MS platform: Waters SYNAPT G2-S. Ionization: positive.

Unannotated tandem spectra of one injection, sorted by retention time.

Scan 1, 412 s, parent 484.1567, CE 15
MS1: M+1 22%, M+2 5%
m/z (Th) & abundance \\
147.1224 & 20 \\
307.1877 & 35 \\
309.2027 & 999 \\
310.2010 & 75 \\
310.2092 & 130 \\
311.2024 & 22 \\
344.9581 & 31 \\
370.0919 & 23 \\

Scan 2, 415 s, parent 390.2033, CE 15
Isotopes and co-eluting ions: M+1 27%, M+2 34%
m/z (Th) & abundance \\
120.0054 & 689 \\
143.0744 & 506 \\
144.1020 & 746 \\
198.9650 & 591 \\
234.0894 & 520 \\
235.1143 & 520 \\
251.0934 & 712 \\
265.1624 & 520 \\
349.1258 & 563 \\
350.0962 & 999 \\

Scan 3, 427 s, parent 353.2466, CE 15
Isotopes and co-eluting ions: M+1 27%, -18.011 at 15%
m/z (Th) & abundance \\
143.0866 & 999 \\
163.0765 & 395 \\
164.9207 & 417 \\
170.1093 & 406 \\
173.0969 & 372 \\
184.1236 & 418 \\
213.0092 & 488 \\
234.1132 & 465 \\
253.8827 & 767 \\
275.1842 & 511 \\

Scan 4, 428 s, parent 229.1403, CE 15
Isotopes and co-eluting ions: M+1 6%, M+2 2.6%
m/z (Th) & abundance \\
115.0572 & 826 \\
120.0656 & 807 \\
123.0807 & 384 \\
141.0711 & 500 \\
142.0775 & 461 \\
143.0848 & 379 \\
144.0598 & 999 \\
159.1068 & 346 \\
201.0671 & 423 \\
229.1380 & 394 \\

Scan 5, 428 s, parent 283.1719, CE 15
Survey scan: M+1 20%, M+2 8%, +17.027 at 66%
m/z (Th) & abundance \\
100.9910 & 500 \\
105.0695 & 612 \\
134.0957 & 999 \\
144.0932 & 325 \\
145.0996 & 512 \\
150.9153 & 362 \\
161.0959 & 312 \\
171.8688 & 400 \\
180.0924 & 337 \\
203.1111 & 325 \\

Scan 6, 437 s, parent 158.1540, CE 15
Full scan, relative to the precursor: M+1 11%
m/z (Th) & abundance \\
105.0689 & 999 \\

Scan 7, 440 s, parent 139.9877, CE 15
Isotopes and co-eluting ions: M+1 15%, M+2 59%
m/z (Th) & abundance \\
116.0547 & 585 \\
125.0470 & 999 \\

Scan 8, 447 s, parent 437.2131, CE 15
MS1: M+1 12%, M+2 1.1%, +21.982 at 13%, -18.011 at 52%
m/z (Th) & abundance \\
213.0367 & 254 \\
229.1594 & 377 \\
235.1478 & 216 \\
277.1426 & 207 \\
296.9910 & 264 \\
315.1290 & 236 \\
319.0110 & 999 \\
359.0779 & 273 \\
361.1821 & 217 \\
424.8521 & 320 \\

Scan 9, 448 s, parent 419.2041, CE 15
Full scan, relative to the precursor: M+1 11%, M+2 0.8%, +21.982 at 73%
m/z (Th) & abundance \\
104.0652 & 518 \\
105.0688 & 569 \\
109.1000 & 629 \\
147.1180 & 554 \\
161.1286 & 647 \\
187.0423 & 740 \\
225.0765 & 574 \\
268.1268 & 999 \\
341.0131 & 611 \\
380.1787 & 666 \\

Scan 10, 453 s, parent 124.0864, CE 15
m/z (Th) & abundance \\
103.3398 & 809 \\
113.9536 & 542 \\
115.1067 & 852 \\
124.0884 & 999 \\

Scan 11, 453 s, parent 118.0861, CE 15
m/z (Th) & abundance \\
104.0603 & 999 \\
118.0873 & 845 \\

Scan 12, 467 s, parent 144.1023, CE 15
m/z (Th) & abundance \\
101.0466 & 513 \\
104.0498 & 648 \\
115.0534 & 594 \\
132.0843 & 999 \\
144.1000 & 945 \\

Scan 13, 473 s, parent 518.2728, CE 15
m/z (Th) & abundance \\
147.1207 & 93 \\
155.0176 & 103 \\
199.1153 & 54 \\
266.8969 & 49 \\
292.9149 & 59 \\
373.8692 & 61 \\
380.1107 & 123 \\
383.1841 & 47 \\
501.2862 & 140 \\
518.2771 & 999 \\

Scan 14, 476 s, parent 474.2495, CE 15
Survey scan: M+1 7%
m/z (Th) & abundance \\
118.9700 & 264 \\
169.0609 & 287 \\
171.1175 & 230 \\
227.1636 & 230 \\
296.8065 & 207 \\
301.0271 & 230 \\
377.0170 & 425 \\
386.9868 & 471 \\
400.1212 & 999 \\
450.3165 & 218 \\

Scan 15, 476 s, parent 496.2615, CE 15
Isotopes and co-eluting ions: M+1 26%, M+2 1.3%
m/z (Th) & abundance \\
131.0846 & 999 \\
300.2316 & 881 \\
323.2562 & 735 \\
346.2215 & 558 \\
361.6640 & 705 \\
422.8327 & 764 \\
479.2634 & 588 \\
480.0914 & 852 \\

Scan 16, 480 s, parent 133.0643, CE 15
m/z (Th) & abundance \\
101.6541 & 999 \\
123.7706 & 999 \\
126.9618 & 500 \\

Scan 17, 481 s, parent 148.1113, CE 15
m/z (Th) & abundance \\
115.0560 & 638 \\
121.0883 & 999 \\

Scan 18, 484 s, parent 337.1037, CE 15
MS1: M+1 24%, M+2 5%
m/z (Th) & abundance \\
115.0534 & 999 \\
139.8946 & 428 \\
164.9291 & 628 \\
223.0670 & 714 \\
299.1598 & 571 \\

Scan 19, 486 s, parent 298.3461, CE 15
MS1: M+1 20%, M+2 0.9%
m/z (Th) & abundance \\
108.0832 & 223 \\
147.0457 & 234 \\
151.1021 & 244 \\
203.0865 & 276 \\
214.9050 & 213 \\
214.9171 & 383 \\
238.2952 & 468 \\
240.8847 & 213 \\
254.1403 & 234 \\
298.3417 & 999 \\

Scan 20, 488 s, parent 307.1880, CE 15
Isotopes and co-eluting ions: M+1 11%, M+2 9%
m/z (Th) & abundance \\
108.0440 & 587 \\
138.9367 & 149 \\
151.0085 & 180 \\
154.0615 & 180 \\
156.0764 & 999 \\
179.9630 & 175 \\
218.0190 & 191 \\
229.0729 & 196 \\
254.0838 & 242 \\
289.2326 & 190 \\

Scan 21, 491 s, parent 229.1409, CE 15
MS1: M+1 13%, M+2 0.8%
m/z (Th) & abundance \\
102.2263 & 257 \\
159.5777 & 198 \\
181.4923 & 326 \\
189.1082 & 139 \\
229.1424 & 999 \\

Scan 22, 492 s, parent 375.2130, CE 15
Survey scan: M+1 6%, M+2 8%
m/z (Th) & abundance \\
138.0689 & 899 \\
177.0549 & 999 \\
184.8615 & 966 \\
246.1079 & 500 \\
270.9091 & 595 \\
303.1684 & 500 \\
358.2484 & 500 \\
358.3097 & 866 \\

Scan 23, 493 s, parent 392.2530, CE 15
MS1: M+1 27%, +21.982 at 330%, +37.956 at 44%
m/z (Th) & abundance \\
149.0226 & 999 \\
214.9772 & 172 \\
230.8705 & 184 \\
325.3401 & 307 \\
355.9472 & 344 \\
357.7632 & 184 \\
365.8634 & 184 \\

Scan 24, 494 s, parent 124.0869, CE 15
m/z (Th) & abundance \\
121.3464 & 999 \\

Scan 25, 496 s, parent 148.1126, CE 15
m/z (Th) & abundance \\
134.0726 & 999 \\

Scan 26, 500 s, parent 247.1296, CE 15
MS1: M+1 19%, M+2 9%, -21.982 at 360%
m/z (Th) & abundance \\
129.8359 & 765 \\
147.1220 & 589 \\
148.0828 & 442 \\
151.0863 & 999 \\
163.9762 & 883 \\
187.1207 & 492 \\
191.0777 & 824 \\
208.0325 & 530 \\

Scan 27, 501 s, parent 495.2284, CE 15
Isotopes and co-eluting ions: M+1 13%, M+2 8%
m/z (Th) & abundance \\
184.8853 & 423 \\
233.1079 & 333 \\
280.8185 & 370 \\
285.9218 & 278 \\
286.9569 & 314 \\
341.1418 & 370 \\
341.2092 & 389 \\
448.3146 & 999 \\
460.2701 & 389 \\

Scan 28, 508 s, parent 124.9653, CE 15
m/z (Th) & abundance \\
122.7772 & 999 \\

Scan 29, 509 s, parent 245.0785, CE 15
m/z (Th) & abundance \\
102.0415 & 372 \\
109.0738 & 697 \\
112.0866 & 372 \\
149.1062 & 953 \\
151.0178 & 999 \\
164.0943 & 349 \\
172.1095 & 511 \\
193.1259 & 558 \\
204.9969 & 418 \\
227.1305 & 813 \\

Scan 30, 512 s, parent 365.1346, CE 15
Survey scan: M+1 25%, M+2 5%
m/z (Th) & abundance \\
139.0781 & 280 \\
170.9904 & 320 \\
182.0874 & 380 \\
184.8280 & 320 \\
217.9821 & 519 \\
235.8447 & 839 \\
257.7456 & 999 \\
284.9726 & 480 \\
311.0806 & 819 \\

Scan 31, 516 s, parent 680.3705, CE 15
m/z (Th) & abundance \\
188.0276 & 509 \\
237.9751 & 999 \\
321.8399 & 594 \\
325.0552 & 675 \\
385.1884 & 756 \\
541.6075 & 621 \\
600.6845 & 621 \\
621.5931 & 594 \\
649.5051 & 594 \\
652.6730 & 513 \\

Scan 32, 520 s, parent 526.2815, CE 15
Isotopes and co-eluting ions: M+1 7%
m/z (Th) & abundance \\
104.9930 & 999 \\
147.1814 & 764 \\
231.1968 & 509 \\
282.0359 & 666 \\
283.1242 & 490 \\
284.2683 & 529 \\
296.8282 & 529 \\
341.3551 & 450 \\
366.0083 & 450 \\
381.0962 & 842 \\

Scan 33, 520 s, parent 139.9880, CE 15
m/z (Th) & abundance \\
109.1597 & 910 \\
115.0546 & 444 \\
128.0616 & 999 \\

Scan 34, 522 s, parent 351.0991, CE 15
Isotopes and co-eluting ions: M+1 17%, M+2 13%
m/z (Th) & abundance \\
172.9104 & 408 \\
210.0383 & 225 \\
245.2259 & 253 \\
261.2462 & 999 \\
265.0972 & 281 \\
269.0993 & 549 \\
305.1757 & 281 \\
309.7563 & 281 \\
335.3250 & 324 \\

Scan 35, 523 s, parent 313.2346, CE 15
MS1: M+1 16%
m/z (Th) & abundance \\
127.0493 & 743 \\
130.0651 & 538 \\
149.0063 & 717 \\
149.0266 & 845 \\
156.0744 & 999 \\
158.0061 & 897 \\
187.9864 & 589 \\
201.0525 & 717 \\
246.1079 & 538 \\
258.9504 & 666 \\

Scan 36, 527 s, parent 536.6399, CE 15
m/z (Th) & abundance \\
194.9567 & 479 \\
225.0466 & 479 \\
237.8716 & 437 \\
245.7597 & 999 \\
262.1099 & 728 \\
293.0640 & 687 \\
342.1633 & 437 \\
451.2320 & 583 \\
479.2923 & 458 \\
536.6443 & 731 \\

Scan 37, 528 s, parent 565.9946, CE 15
m/z (Th) & abundance \\
182.0761 & 328 \\
319.9355 & 314 \\
338.8310 & 314 \\
351.9876 & 357 \\
388.9428 & 357 \\
415.7199 & 485 \\
419.5032 & 400 \\
453.9147 & 385 \\
549.3346 & 385 \\
566.0013 & 999 \\

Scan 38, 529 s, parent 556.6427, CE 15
m/z (Th) & abundance \\
175.1486 & 755 \\
226.9558 & 999 \\
238.8828 & 414 \\
289.1585 & 560 \\
312.8764 & 512 \\
323.9097 & 585 \\
326.9690 & 682 \\
352.8061 & 341 \\
367.2364 & 341 \\
498.2238 & 366 \\

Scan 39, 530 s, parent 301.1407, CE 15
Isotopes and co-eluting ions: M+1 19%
m/z (Th) & abundance \\
118.8941 & 899 \\
145.1024 & 999 \\
156.1965 & 799 \\
165.9778 & 766 \\
197.8919 & 899 \\
218.8807 & 633 \\
229.1458 & 466 \\
269.1207 & 666 \\
301.1374 & 733 \\

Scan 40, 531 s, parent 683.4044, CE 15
m/z (Th) & abundance \\
245.8406 & 419 \\
246.1525 & 467 \\
371.1263 & 403 \\
473.7619 & 500 \\
574.4528 & 999 \\
585.4755 & 516 \\
587.9274 & 467 \\
600.8563 & 758 \\
683.3947 & 725 \\
683.4083 & 930 \\

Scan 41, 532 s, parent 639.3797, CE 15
m/z (Th) & abundance \\
227.0996 & 165 \\
243.8492 & 213 \\
315.1620 & 195 \\
405.9213 & 281 \\
501.1778 & 207 \\
503.6120 & 140 \\
519.9103 & 134 \\
585.6337 & 159 \\
622.3155 & 159 \\
639.3796 & 999 \\

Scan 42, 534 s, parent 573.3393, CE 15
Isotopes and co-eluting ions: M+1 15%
m/z (Th) & abundance \\
163.9379 & 146 \\
200.0394 & 178 \\
211.0045 & 169 \\
303.2790 & 173 \\
317.3120 & 169 \\
344.2847 & 146 \\
481.7069 & 155 \\
507.2922 & 178 \\
527.5410 & 164 \\
573.3359 & 999 \\

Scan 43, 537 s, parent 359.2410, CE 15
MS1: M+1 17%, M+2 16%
m/z (Th) & abundance \\
112.9921 & 253 \\
115.9877 & 305 \\
207.0310 & 179 \\
240.9240 & 190 \\
267.9013 & 190 \\
308.2098 & 242 \\
314.3444 & 221 \\
321.0878 & 179 \\
356.7079 & 242 \\
359.2379 & 999 \\

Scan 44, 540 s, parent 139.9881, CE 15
m/z (Th) & abundance \\
102.0554 & 518 \\
121.0426 & 999 \\

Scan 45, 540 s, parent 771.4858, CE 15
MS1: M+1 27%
m/z (Th) & abundance \\
246.3002 & 25 \\
425.7518 & 25 \\
448.7262 & 28 \\
534.7532 & 24 \\
567.1243 & 48 \\
593.2018 & 24 \\
607.3972 & 24 \\
707.7914 & 37 \\
733.0659 & 31 \\
771.4839 & 999 \\

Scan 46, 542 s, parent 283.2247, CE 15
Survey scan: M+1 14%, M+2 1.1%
m/z (Th) & abundance \\
106.0679 & 999 \\
126.0895 & 394 \\
129.0700 & 710 \\
149.1352 & 683 \\
171.1218 & 552 \\
180.0435 & 500 \\
192.8745 & 815 \\
226.0942 & 500 \\
244.1022 & 841 \\
280.0550 & 868 \\

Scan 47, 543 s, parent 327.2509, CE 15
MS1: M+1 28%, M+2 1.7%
m/z (Th) & abundance \\
119.9713 & 277 \\
121.0654 & 261 \\
152.0609 & 630 \\
187.1119 & 430 \\
236.8953 & 261 \\
243.0861 & 353 \\
270.1974 & 261 \\
287.0681 & 323 \\
287.1948 & 461 \\
327.2506 & 999 \\

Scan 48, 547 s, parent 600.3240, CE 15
m/z (Th) & abundance \\
219.0835 & 165 \\
314.1696 & 229 \\
331.8304 & 151 \\
334.1382 & 390 \\
356.6907 & 142 \\
455.6772 & 160 \\
459.7278 & 174 \\
460.0234 & 211 \\
478.7944 & 142 \\
600.3232 & 999 \\

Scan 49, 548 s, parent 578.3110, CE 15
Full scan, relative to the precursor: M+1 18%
m/z (Th) & abundance \\
150.9088 & 691 \\
244.8849 & 573 \\
275.0829 & 999 \\
336.2814 & 485 \\
339.9727 & 441 \\
352.2495 & 426 \\
378.9265 & 470 \\
416.1012 & 558 \\
490.1025 & 411 \\
495.3666 & 470 \\

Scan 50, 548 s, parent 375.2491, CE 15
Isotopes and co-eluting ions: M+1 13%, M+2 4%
m/z (Th) & abundance \\
144.9863 & 283 \\
241.0503 & 773 \\
252.9848 & 377 \\
276.1788 & 358 \\
283.2221 & 452 \\
312.0356 & 509 \\
319.2578 & 528 \\
361.0612 & 320 \\
375.2504 & 999 \\

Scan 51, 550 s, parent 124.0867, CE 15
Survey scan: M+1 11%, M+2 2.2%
m/z (Th) & abundance \\
109.6438 & 999 \\

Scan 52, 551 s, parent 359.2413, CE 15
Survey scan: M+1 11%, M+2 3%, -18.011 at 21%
m/z (Th) & abundance \\
121.0685 & 551 \\
186.9173 & 444 \\
216.0115 & 617 \\
323.2467 & 617 \\
341.2917 & 468 \\
348.2915 & 319 \\
351.9481 & 999 \\
359.2457 & 340 \\

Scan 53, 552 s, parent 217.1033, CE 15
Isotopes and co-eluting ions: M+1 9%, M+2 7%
m/z (Th) & abundance \\
118.9854 & 697 \\
119.0854 & 475 \\
128.0611 & 597 \\
132.0896 & 500 \\
135.0775 & 575 \\
161.0949 & 774 \\
173.0936 & 599 \\
177.0501 & 674 \\
177.1868 & 799 \\
203.0800 & 999 \\

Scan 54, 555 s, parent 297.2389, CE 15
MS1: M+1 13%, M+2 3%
m/z (Th) & abundance \\
144.1299 & 666 \\
147.1036 & 533 \\
185.1041 & 910 \\
192.0370 & 511 \\
195.0704 & 710 \\
235.0679 & 333 \\
297.2357 & 999 \\

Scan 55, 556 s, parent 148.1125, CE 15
m/z (Th) & abundance \\
110.1755 & 758 \\
121.0723 & 999 \\
122.0827 & 655 \\

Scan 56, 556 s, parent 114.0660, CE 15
m/z (Th) & abundance \\
114.0912 & 999 \\

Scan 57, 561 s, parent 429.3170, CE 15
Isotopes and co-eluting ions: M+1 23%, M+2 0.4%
m/z (Th) & abundance \\
112.9936 & 87 \\
136.9873 & 184 \\
196.0962 & 97 \\
227.0270 & 94 \\
239.2948 & 104 \\
272.2356 & 84 \\
289.1179 & 100 \\
332.2261 & 84 \\
375.7597 & 87 \\
429.3152 & 999 \\

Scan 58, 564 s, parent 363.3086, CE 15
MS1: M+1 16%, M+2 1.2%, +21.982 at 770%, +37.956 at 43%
m/z (Th) & abundance \\
133.0303 & 450 \\
146.9351 & 643 \\
170.9716 & 450 \\
189.0215 & 999 \\
197.8903 & 524 \\
223.0415 & 599 \\
279.0887 & 350 \\
296.3458 & 575 \\

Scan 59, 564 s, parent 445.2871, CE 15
m/z (Th) & abundance \\
149.0234 & 538 \\
168.9863 & 423 \\
184.8902 & 999 \\
200.8616 & 634 \\
321.1341 & 442 \\
368.8188 & 577 \\
377.1930 & 442 \\
389.3450 & 384 \\
423.2531 & 500 \\
423.9546 & 403 \\

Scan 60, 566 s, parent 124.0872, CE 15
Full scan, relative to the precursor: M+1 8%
m/z (Th) & abundance \\
124.0859 & 999 \\

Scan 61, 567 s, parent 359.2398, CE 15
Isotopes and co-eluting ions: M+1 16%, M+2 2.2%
m/z (Th) & abundance \\
144.9272 & 305 \\
163.1071 & 337 \\
176.7828 & 210 \\
225.1124 & 187 \\
252.0479 & 210 \\
256.8511 & 337 \\
310.3388 & 210 \\
330.9118 & 231 \\
342.8057 & 210 \\
359.2407 & 999 \\

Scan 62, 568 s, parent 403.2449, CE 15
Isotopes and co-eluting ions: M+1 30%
m/z (Th) & abundance \\
192.1456 & 999 \\
192.9405 & 476 \\
201.0497 & 380 \\
207.9488 & 619 \\
277.1225 & 951 \\
295.0868 & 809 \\
306.0911 & 690 \\
328.9527 & 523 \\
356.6749 & 785 \\
392.2495 & 380 \\

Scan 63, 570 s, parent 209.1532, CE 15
m/z (Th) & abundance \\
148.1269 & 533 \\
153.0883 & 899 \\
154.9582 & 999 \\
159.9169 & 799 \\
167.9799 & 833 \\
194.1305 & 500 \\

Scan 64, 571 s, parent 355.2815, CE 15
m/z (Th) & abundance \\
157.0974 & 32 \\
185.0330 & 42 \\
188.0634 & 46 \\
195.9747 & 76 \\
337.2442 & 120 \\
355.2805 & 999 \\

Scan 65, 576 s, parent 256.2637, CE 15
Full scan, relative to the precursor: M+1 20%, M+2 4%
m/z (Th) & abundance \\
119.0892 & 209 \\
142.0789 & 999 \\
185.1200 & 850 \\
186.1011 & 239 \\
201.1505 & 597 \\
212.1298 & 356 \\
214.1335 & 388 \\
215.0589 & 313 \\
256.2630 & 239 \\

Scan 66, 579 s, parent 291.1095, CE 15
m/z (Th) & abundance \\
120.9351 & 742 \\
129.0202 & 913 \\
142.8398 & 999 \\
164.1063 & 628 \\
170.9988 & 657 \\
175.1113 & 542 \\
177.0788 & 685 \\
189.0510 & 514 \\
262.1395 & 542 \\
279.2897 & 913 \\

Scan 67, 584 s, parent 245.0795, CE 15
m/z (Th) & abundance \\
116.0172 & 749 \\
124.0899 & 694 \\
129.0401 & 857 \\
141.0088 & 468 \\
148.0879 & 999 \\
173.1346 & 638 \\
188.0846 & 721 \\
223.9973 & 444 \\

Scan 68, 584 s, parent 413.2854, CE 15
m/z (Th) & abundance \\
117.0931 & 548 \\
175.1136 & 677 \\
194.9590 & 612 \\
312.0778 & 902 \\
324.0197 & 644 \\
335.3124 & 838 \\
372.9078 & 451 \\
385.1515 & 999 \\
397.6571 & 451 \\
413.2861 & 548 \\

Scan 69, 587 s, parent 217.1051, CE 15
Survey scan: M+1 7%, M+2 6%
m/z (Th) & abundance \\
137.1028 & 624 \\
149.0595 & 690 \\
149.0839 & 791 \\
161.0952 & 916 \\
179.1055 & 999 \\
187.0998 & 822 \\
189.1276 & 583 \\

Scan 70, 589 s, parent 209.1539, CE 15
m/z (Th) & abundance \\
119.0259 & 859 \\
121.0762 & 534 \\
142.0593 & 581 \\
151.0765 & 349 \\
182.0556 & 441 \\
193.1204 & 558 \\
195.1015 & 767 \\
202.8341 & 418 \\
209.1534 & 999 \\

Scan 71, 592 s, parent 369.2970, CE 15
m/z (Th) & abundance \\
114.9958 & 727 \\
135.1203 & 251 \\
138.0058 & 278 \\
186.9145 & 331 \\
243.0924 & 225 \\
265.0703 & 291 \\
268.2565 & 370 \\
269.2626 & 225 \\
369.2934 & 999 \\

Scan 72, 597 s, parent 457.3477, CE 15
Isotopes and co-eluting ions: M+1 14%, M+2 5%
m/z (Th) & abundance \\
217.0145 & 230 \\
237.1126 & 599 \\
240.1358 & 212 \\
271.9966 & 221 \\
317.8737 & 221 \\
406.8130 & 249 \\
411.9550 & 377 \\
419.1268 & 221 \\
457.3435 & 532 \\
457.3523 & 999 \\

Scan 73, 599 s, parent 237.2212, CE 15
m/z (Th) & abundance \\
157.1007 & 661 \\
161.9993 & 359 \\
170.0915 & 615 \\
175.1161 & 999 \\
179.1098 & 487 \\
204.1778 & 563 \\
224.7648 & 615 \\
237.2246 & 845 \\

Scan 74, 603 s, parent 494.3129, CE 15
m/z (Th) & abundance \\
186.1269 & 490 \\
261.2058 & 454 \\
304.7969 & 436 \\
305.3280 & 563 \\
369.8983 & 999 \\
375.2261 & 926 \\
390.9586 & 527 \\
417.1111 & 599 \\
429.8942 & 509 \\
489.3125 & 509 \\

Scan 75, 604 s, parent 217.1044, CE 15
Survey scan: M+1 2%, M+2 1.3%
m/z (Th) & abundance \\
103.0548 & 563 \\
133.0757 & 461 \\
135.0135 & 589 \\
135.0908 & 999 \\
141.0107 & 640 \\
147.0438 & 563 \\
161.1339 & 819 \\
202.1034 & 743 \\
206.1028 & 615 \\
217.1035 & 717 \\

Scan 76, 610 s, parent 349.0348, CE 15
m/z (Th) & abundance \\
174.9630 & 999 \\
178.1307 & 477 \\
180.9832 & 704 \\
190.0860 & 454 \\
199.0698 & 521 \\
218.0917 & 409 \\
230.1407 & 340 \\
269.0989 & 363 \\

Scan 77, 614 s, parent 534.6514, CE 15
m/z (Th) & abundance \\
136.9585 & 908 \\
148.9660 & 878 \\
206.9792 & 969 \\
216.8402 & 999 \\
254.7608 & 726 \\
293.9742 & 878 \\
311.1267 & 908 \\
335.2437 & 818 \\
383.1162 & 818 \\
410.0513 & 878 \\

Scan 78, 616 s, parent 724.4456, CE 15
m/z (Th) & abundance \\
236.2382 & 666 \\
323.1072 & 571 \\
359.3115 & 571 \\
465.3224 & 507 \\
489.1401 & 999 \\
546.7512 & 555 \\
572.6671 & 856 \\
617.5587 & 507 \\
685.4395 & 682 \\
694.4385 & 985 \\

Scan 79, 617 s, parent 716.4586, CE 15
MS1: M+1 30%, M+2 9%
m/z (Th) & abundance \\
143.0769 & 553 \\
144.9874 & 999 \\
282.9871 & 638 \\
464.8177 & 553 \\
522.0022 & 829 \\
531.0654 & 680 \\
626.3341 & 957 \\
651.9123 & 808 \\
668.7458 & 659 \\
693.1244 & 893 \\

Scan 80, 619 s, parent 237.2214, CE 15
m/z (Th) & abundance \\
100.9816 & 899 \\
121.0734 & 664 \\
139.0045 & 866 \\
146.0573 & 633 \\
151.0513 & 599 \\
163.1242 & 999 \\
179.0738 & 633 \\
181.0742 & 966 \\
188.0546 & 833 \\
199.0451 & 833 \\

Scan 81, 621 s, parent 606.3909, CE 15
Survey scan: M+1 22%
m/z (Th) & abundance \\
160.9370 & 57 \\
172.8184 & 38 \\
262.1728 & 47 \\
436.2466 & 36 \\
481.4565 & 37 \\
488.5417 & 56 \\
492.8661 & 51 \\
565.1725 & 41 \\
587.8485 & 35 \\
606.3905 & 999 \\

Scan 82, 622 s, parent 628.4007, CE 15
m/z (Th) & abundance \\
232.2327 & 400 \\
340.0291 & 834 \\
378.7395 & 467 \\
470.7845 & 434 \\
488.1190 & 718 \\
562.3608 & 448 \\
562.3713 & 999 \\
593.3657 & 467 \\
610.4485 & 500 \\
628.4090 & 551 \\

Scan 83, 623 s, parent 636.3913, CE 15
m/z (Th) & abundance \\
235.9306 & 999 \\
257.7767 & 184 \\
267.0356 & 253 \\
330.8115 & 207 \\
348.8554 & 161 \\
366.0020 & 195 \\
425.9381 & 241 \\
456.9507 & 195 \\
563.2708 & 161 \\
570.8405 & 241 \\

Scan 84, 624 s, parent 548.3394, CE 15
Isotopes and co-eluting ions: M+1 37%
m/z (Th) & abundance \\
244.7826 & 504 \\
299.3484 & 462 \\
341.3747 & 378 \\
344.0532 & 364 \\
408.2482 & 714 \\
426.9390 & 434 \\
443.7883 & 546 \\
449.2192 & 434 \\
467.4614 & 462 \\
548.3382 & 999 \\

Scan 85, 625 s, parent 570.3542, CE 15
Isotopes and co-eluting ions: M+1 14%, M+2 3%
m/z (Th) & abundance \\
189.0569 & 353 \\
352.7821 & 392 \\
365.1470 & 451 \\
366.1623 & 901 \\
370.1691 & 862 \\
480.1771 & 529 \\
480.1984 & 333 \\
537.8051 & 372 \\
546.0872 & 470 \\
565.6336 & 999 \\

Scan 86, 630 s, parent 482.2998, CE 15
m/z (Th) & abundance \\
219.1746 & 904 \\
279.9952 & 856 \\
367.0334 & 951 \\
407.1081 & 999 \\

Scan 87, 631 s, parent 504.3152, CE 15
m/z (Th) & abundance \\
186.9094 & 999 \\
324.9492 & 922 \\

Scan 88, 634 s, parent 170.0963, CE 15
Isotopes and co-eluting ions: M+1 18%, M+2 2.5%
m/z (Th) & abundance \\
168.0763 & 353 \\
170.0971 & 999 \\

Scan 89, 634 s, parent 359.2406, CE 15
m/z (Th) & abundance \\
155.0393 & 335 \\
160.0981 & 427 \\
160.9926 & 640 \\
175.0322 & 290 \\
178.9710 & 320 \\
255.1603 & 473 \\
275.2133 & 457 \\
336.8541 & 351 \\
359.2381 & 999 \\
359.2443 & 620 \\

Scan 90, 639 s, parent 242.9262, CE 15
m/z (Th) & abundance \\
106.0511 & 999 \\
173.0624 & 357 \\
174.8891 & 380 \\

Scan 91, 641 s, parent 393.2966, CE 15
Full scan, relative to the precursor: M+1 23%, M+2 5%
m/z (Th) & abundance \\
150.1020 & 659 \\
192.2240 & 460 \\
224.8976 & 759 \\
249.8803 & 859 \\
262.9404 & 500 \\
325.9283 & 639 \\
348.1053 & 999 \\
351.9293 & 519 \\
364.2216 & 559 \\
373.2333 & 679 \\

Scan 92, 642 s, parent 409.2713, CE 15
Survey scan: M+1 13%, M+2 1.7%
m/z (Th) & abundance \\
128.1687 & 386 \\
163.0072 & 454 \\
189.0271 & 613 \\
189.0486 & 613 \\
205.9929 & 999 \\
251.0838 & 568 \\
344.2843 & 522 \\
349.0367 & 477 \\
366.7320 & 545 \\
392.9061 & 681 \\

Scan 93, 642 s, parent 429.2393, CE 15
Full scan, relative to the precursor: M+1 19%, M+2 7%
m/z (Th) & abundance \\
158.9660 & 545 \\
188.0653 & 999 \\
211.0269 & 362 \\
287.1626 & 291 \\
298.9506 & 454 \\
311.2946 & 291 \\
313.0634 & 381 \\
324.0672 & 381 \\
339.1425 & 545 \\
416.0962 & 381 \\

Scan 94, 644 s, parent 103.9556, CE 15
m/z (Th) & abundance \\
103.3866 & 999 \\

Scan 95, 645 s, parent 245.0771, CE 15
m/z (Th) & abundance \\
106.0502 & 634 \\
124.0883 & 522 \\
164.0126 & 726 \\
165.0248 & 362 \\
167.0354 & 999 \\
167.0570 & 931 \\
186.0938 & 772 \\
189.0542 & 451 \\
191.1063 & 659 \\
231.1059 & 477 \\

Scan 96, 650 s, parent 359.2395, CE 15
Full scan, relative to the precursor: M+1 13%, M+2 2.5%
m/z (Th) & abundance \\
164.9292 & 206 \\
236.1998 & 137 \\
241.7954 & 283 \\
359.2398 & 999 \\

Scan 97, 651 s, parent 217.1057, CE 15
m/z (Th) & abundance \\
130.9814 & 957 \\
140.1279 & 620 \\
141.0681 & 861 \\
161.1063 & 644 \\
165.0244 & 551 \\
165.0569 & 896 \\
177.0910 & 999 \\
191.0365 & 792 \\
213.1721 & 792 \\
213.8848 & 655 \\

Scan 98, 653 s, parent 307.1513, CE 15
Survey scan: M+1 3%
m/z (Th) & abundance \\
108.0454 & 329 \\
118.0544 & 99 \\
125.0565 & 95 \\
141.0530 & 107 \\
154.0565 & 91 \\
155.0689 & 89 \\
156.0758 & 999 \\
169.0354 & 161 \\
218.0273 & 98 \\
245.1063 & 134 \\

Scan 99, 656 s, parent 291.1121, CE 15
m/z (Th) & abundance \\
151.0437 & 999 \\
173.0557 & 325 \\
201.0515 & 581 \\
233.1049 & 767 \\
267.0382 & 767 \\

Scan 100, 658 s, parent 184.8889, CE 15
m/z (Th) & abundance \\
127.0592 & 999 \\
129.0699 & 593 \\
161.0288 & 624 \\

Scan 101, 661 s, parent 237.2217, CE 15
m/z (Th) & abundance \\
125.0597 & 999 \\
140.1140 & 238 \\
156.0833 & 365 \\
158.0817 & 254 \\
177.1155 & 285 \\
183.0923 & 682 \\
235.2978 & 587 \\

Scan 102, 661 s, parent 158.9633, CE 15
m/z (Th) & abundance \\
105.0722 & 999 \\
115.0580 & 874 \\
143.0721 & 999 \\

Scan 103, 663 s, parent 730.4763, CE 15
m/z (Th) & abundance \\
204.0527 & 55 \\
241.9497 & 52 \\
302.0794 & 63 \\
369.8919 & 57 \\
410.4436 & 52 \\
677.3005 & 51 \\
697.5552 & 68 \\
698.8541 & 54 \\
705.2481 & 51 \\
730.4722 & 999 \\

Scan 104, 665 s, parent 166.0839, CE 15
m/z (Th) & abundance \\
112.0497 & 903 \\
128.0611 & 999 \\
150.0984 & 652 \\
152.0641 & 999 \\
154.0809 & 956 \\

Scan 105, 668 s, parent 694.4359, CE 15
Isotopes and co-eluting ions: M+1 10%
m/z (Th) & abundance \\
241.9099 & 272 \\
272.9923 & 210 \\
306.9603 & 228 \\
342.2681 & 237 \\
352.9641 & 219 \\
357.7736 & 237 \\
407.1812 & 210 \\
451.2440 & 972 \\
610.3947 & 263 \\
694.4365 & 999 \\

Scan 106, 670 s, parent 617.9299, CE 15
m/z (Th) & abundance \\
220.2315 & 439 \\
345.8795 & 999 \\
351.1572 & 307 \\
417.6966 & 373 \\
458.7327 & 373 \\
499.4044 & 428 \\
538.1158 & 362 \\
547.7651 & 384 \\
567.3063 & 318 \\
617.9248 & 373 \\

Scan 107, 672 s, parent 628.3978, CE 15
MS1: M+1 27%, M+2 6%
m/z (Th) & abundance \\
253.1341 & 421 \\
260.1335 & 584 \\
427.9084 & 353 \\
468.1095 & 367 \\
472.1065 & 964 \\
503.0463 & 408 \\
522.2625 & 394 \\
541.4418 & 516 \\
628.3932 & 999 \\
628.4065 & 639 \\

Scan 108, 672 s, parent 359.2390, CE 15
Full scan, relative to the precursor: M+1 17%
m/z (Th) & abundance \\
203.0771 & 624 \\
313.0271 & 375 \\
318.1359 & 999 \\
331.1515 & 500 \\
359.2356 & 881 \\

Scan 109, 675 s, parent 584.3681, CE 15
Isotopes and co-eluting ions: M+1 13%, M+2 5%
m/z (Th) & abundance \\
127.1121 & 437 \\
153.0917 & 999 \\
335.2807 & 874 \\
371.0171 & 718 \\
391.1716 & 500 \\
518.9908 & 812 \\
541.6736 & 624 \\
553.8412 & 593 \\
554.3668 & 812 \\

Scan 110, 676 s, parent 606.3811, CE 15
m/z (Th) & abundance \\
143.1614 & 677 \\
182.9586 & 474 \\
236.2434 & 457 \\
251.0106 & 999 \\
268.8536 & 305 \\
322.2166 & 305 \\
326.1003 & 474 \\
335.0031 & 372 \\
358.6557 & 254 \\
400.9872 & 406 \\

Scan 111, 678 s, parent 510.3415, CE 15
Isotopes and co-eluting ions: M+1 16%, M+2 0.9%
m/z (Th) & abundance \\
164.9108 & 450 \\
215.2195 & 319 \\
241.1377 & 262 \\
268.9715 & 246 \\
315.1470 & 270 \\
362.8754 & 442 \\
405.9368 & 352 \\
443.6871 & 246 \\
444.7882 & 401 \\
510.3401 & 999 \\

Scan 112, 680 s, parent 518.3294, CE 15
m/z (Th) & abundance \\
112.8992 & 383 \\
251.1140 & 425 \\
258.7855 & 595 \\
266.9023 & 659 \\
355.1226 & 404 \\
391.2602 & 468 \\
438.3675 & 893 \\
475.1618 & 489 \\
477.3106 & 999 \\
491.1654 & 617 \\

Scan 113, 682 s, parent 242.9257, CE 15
m/z (Th) & abundance \\
128.1287 & 575 \\
136.0852 & 998 \\
148.1128 & 757 \\
160.0010 & 696 \\
165.0696 & 636 \\
169.0922 & 999 \\
183.0497 & 605 \\
200.8609 & 545 \\

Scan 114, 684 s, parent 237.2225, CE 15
m/z (Th) & abundance \\
111.0825 & 505 \\
125.0599 & 355 \\
131.0502 & 311 \\
141.0531 & 466 \\
144.0388 & 999 \\
166.8667 & 355 \\
174.8907 & 355 \\
178.0960 & 377 \\
197.0614 & 577 \\
207.1093 & 733 \\

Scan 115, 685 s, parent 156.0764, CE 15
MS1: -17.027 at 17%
m/z (Th) & abundance \\
156.0752 & 325 \\
156.0807 & 999 \\

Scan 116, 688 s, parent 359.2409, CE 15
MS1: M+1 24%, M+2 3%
m/z (Th) & abundance \\
190.9543 & 119 \\
240.9308 & 119 \\
250.0804 & 94 \\
255.1071 & 78 \\
268.3004 & 131 \\
269.8813 & 90 \\
281.0751 & 78 \\
326.9890 & 78 \\
333.2990 & 135 \\
359.2393 & 999 \\

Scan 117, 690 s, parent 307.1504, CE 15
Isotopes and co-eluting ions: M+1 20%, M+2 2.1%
m/z (Th) & abundance \\
108.0446 & 571 \\
113.0583 & 88 \\
126.0655 & 154 \\
141.0535 & 154 \\
154.0612 & 279 \\
156.0124 & 144 \\
156.0765 & 999 \\
182.2353 & 98 \\
225.0451 & 86 \\
245.1041 & 220 \\

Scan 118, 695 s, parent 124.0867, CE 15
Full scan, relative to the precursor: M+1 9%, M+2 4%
m/z (Th) & abundance \\
108.6130 & 999 \\
